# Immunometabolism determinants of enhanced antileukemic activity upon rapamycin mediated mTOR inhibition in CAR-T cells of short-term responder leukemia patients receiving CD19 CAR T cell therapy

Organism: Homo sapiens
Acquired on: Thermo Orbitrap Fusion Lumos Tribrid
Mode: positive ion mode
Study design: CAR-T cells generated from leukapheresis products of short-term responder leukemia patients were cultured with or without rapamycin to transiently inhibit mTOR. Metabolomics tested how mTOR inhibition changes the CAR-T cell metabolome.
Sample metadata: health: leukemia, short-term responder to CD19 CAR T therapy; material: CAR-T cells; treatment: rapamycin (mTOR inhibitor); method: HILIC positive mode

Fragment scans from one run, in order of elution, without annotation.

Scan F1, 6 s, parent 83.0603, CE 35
(42.034 999)

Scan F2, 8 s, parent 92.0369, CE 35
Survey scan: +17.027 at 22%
(75.257 546)
(62.148 428)
(60.761 407)
(60.571 458)
(55.787 410)
(45.311 489)
(42.034 999)

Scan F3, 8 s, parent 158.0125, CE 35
(117.070 375)
(102.091 788)
(80.067 330)
(76.928 348)
(67.054 306)
(58.065 567)
(57.070 990)
(55.054 331)
(51.054 321)
(46.029 999)
(41.038 537)

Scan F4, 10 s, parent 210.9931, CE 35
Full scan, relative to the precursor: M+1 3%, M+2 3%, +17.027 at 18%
(198.190 326)
(164.977 300)
(145.966 329)
(98.979 279)
(86.945 306)
(83.085 342)
(81.070 701)
(71.049 275)
(67.098 312)
(67.054 671)
(55.054 484)
(43.018 999)

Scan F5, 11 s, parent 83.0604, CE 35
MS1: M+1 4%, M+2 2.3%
(42.034 999)

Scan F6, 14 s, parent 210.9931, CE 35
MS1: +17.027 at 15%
(95.085 698)
(81.070 895)
(76.875 418)
(69.070 458)
(55.054 854)
(53.039 397)
(51.937 424)
(43.018 999)

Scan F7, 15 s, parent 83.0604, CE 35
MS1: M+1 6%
(42.034 999)

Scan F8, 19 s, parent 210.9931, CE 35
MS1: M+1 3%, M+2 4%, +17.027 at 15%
(191.198 386)
(164.977 408)
(153.200 457)
(95.085 999)
(95.049 400)
(93.070 407)
(81.070 766)
(67.054 535)
(66.990 420)
(55.054 639)
(43.018 999)
(42.006 486)

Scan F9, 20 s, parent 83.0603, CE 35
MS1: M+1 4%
(42.034 999)

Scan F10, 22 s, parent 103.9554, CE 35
(75.100 754)
(74.096 268)
(59.068 652)
(58.065 999)
(44.049 324)

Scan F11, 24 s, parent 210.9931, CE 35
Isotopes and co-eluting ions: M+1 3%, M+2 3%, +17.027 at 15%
(130.893 348)
(127.840 351)
(109.101 351)
(95.085 668)
(83.049 343)
(81.070 540)
(67.054 424)
(65.949 335)
(55.054 777)
(55.024 418)
(44.042 336)
(44.024 381)
(43.018 999)

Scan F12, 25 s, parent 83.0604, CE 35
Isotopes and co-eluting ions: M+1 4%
(42.034 999)

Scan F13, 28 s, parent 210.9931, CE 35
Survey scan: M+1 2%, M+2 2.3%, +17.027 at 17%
(206.226 346)
(111.080 291)
(107.085 300)
(105.070 256)
(95.085 346)
(91.054 288)
(86.945 262)
(81.070 561)
(76.991 251)
(67.054 445)
(55.054 446)
(43.018 999)

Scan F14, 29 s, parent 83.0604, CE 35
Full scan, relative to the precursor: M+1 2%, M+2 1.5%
(42.034 999)

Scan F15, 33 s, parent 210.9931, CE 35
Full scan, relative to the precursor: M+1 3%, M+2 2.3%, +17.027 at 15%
(206.008 304)
(133.861 303)
(123.117 381)
(123.080 312)
(95.085 400)
(86.945 254)
(81.070 509)
(69.101 291)
(67.054 441)
(57.070 300)
(55.054 593)
(43.018 999)

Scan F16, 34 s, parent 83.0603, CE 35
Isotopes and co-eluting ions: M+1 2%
(42.034 999)

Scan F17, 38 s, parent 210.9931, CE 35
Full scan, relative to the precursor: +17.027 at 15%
(193.169 323)
(97.064 283)
(95.085 370)
(91.054 396)
(85.945 368)
(81.070 423)
(69.070 376)
(67.054 376)
(66.937 268)
(57.070 367)
(55.054 431)
(43.018 999)

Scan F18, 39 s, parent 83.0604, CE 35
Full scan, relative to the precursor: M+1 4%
(42.034 999)

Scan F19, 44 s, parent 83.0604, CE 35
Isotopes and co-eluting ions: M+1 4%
(42.034 999)

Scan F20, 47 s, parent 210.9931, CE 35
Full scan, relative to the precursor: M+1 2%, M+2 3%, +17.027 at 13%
(198.093 267)
(193.055 304)
(164.977 288)
(115.115 287)
(81.070 366)
(67.054 411)
(55.054 356)
(43.018 999)

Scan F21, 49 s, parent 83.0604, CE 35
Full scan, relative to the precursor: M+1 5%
(42.034 999)

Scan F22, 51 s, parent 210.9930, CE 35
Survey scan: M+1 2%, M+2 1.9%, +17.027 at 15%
(202.128 371)
(121.069 313)
(107.887 274)
(95.085 585)
(86.945 350)
(85.080 314)
(82.001 283)
(81.070 538)
(81.044 361)
(77.045 285)
(67.054 315)
(59.049 282)
(57.070 445)
(55.054 400)
(51.032 332)
(43.018 999)

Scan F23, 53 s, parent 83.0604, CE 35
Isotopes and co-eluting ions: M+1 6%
(42.034 999)

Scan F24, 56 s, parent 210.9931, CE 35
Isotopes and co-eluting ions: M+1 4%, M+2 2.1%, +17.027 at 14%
(164.960 290)
(132.888 273)
(122.053 304)
(119.085 320)
(118.079 287)
(105.070 344)
(95.892 276)
(95.085 369)
(95.060 321)
(93.070 291)
(83.085 308)
(81.070 437)
(79.958 312)
(67.054 457)
(55.054 433)
(43.018 999)

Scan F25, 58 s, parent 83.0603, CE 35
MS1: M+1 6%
(42.034 999)

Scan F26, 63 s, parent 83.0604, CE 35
(42.034 999)

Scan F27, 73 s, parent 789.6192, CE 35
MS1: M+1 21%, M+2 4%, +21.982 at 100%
(789.617 60)
(185.076 129)
(184.073 999)
(125.000 83)
(86.096 118)

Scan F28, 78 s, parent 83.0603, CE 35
(42.034 999)

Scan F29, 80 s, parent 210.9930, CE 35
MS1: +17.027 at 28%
(193.170 533)
(183.068 479)
(179.091 637)
(147.913 556)
(147.855 556)
(95.060 888)
(81.045 803)
(80.925 578)
(67.054 782)
(55.054 999)
(43.018 894)
(42.958 544)

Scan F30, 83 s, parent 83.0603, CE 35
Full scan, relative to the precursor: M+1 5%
(42.034 999)

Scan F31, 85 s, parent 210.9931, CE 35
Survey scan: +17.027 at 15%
(116.942 441)
(95.085 999)
(79.954 526)
(67.054 604)
(53.999 467)
(43.018 773)

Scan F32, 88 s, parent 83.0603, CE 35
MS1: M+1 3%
(42.034 999)

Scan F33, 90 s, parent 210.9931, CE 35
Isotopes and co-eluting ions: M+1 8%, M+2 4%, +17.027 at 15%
(200.164 460)
(184.933 447)
(160.209 441)
(97.043 409)
(95.085 526)
(93.070 531)
(81.070 879)
(81.045 730)
(71.884 490)
(70.065 486)
(67.054 664)
(55.054 404)
(43.018 999)

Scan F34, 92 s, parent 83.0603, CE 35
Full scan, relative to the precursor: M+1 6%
(42.034 999)

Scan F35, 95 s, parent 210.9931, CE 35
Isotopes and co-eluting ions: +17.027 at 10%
(201.837 444)
(187.038 393)
(95.085 999)
(83.085 486)
(81.070 749)
(79.054 523)
(69.070 417)
(67.054 468)
(55.054 738)
(43.018 933)

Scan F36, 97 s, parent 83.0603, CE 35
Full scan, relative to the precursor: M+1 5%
(42.034 999)

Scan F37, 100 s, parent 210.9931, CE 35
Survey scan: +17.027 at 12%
(141.147 310)
(119.142 342)
(107.085 291)
(95.085 497)
(93.070 497)
(91.054 392)
(88.897 306)
(81.070 711)
(55.054 565)
(43.018 999)
(41.039 359)

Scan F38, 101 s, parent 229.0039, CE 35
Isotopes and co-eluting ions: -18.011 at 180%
(205.988 523)
(187.977 731)
(181.861 327)
(164.941 328)
(163.977 620)
(146.967 323)
(145.966 481)
(127.956 378)
(109.101 556)
(104.036 310)
(95.085 999)
(85.945 431)
(83.085 309)
(81.070 596)
(67.054 627)
(60.044 909)
(57.070 475)
(55.054 493)
(43.054 386)
(43.018 664)

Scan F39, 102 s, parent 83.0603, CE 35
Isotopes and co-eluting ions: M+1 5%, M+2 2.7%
(42.034 999)

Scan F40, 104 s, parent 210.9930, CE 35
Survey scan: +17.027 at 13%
(198.783 473)
(196.188 523)
(195.983 482)
(135.178 524)
(102.919 478)
(81.070 924)
(81.045 477)
(67.054 825)
(59.049 624)
(55.054 814)
(43.018 999)
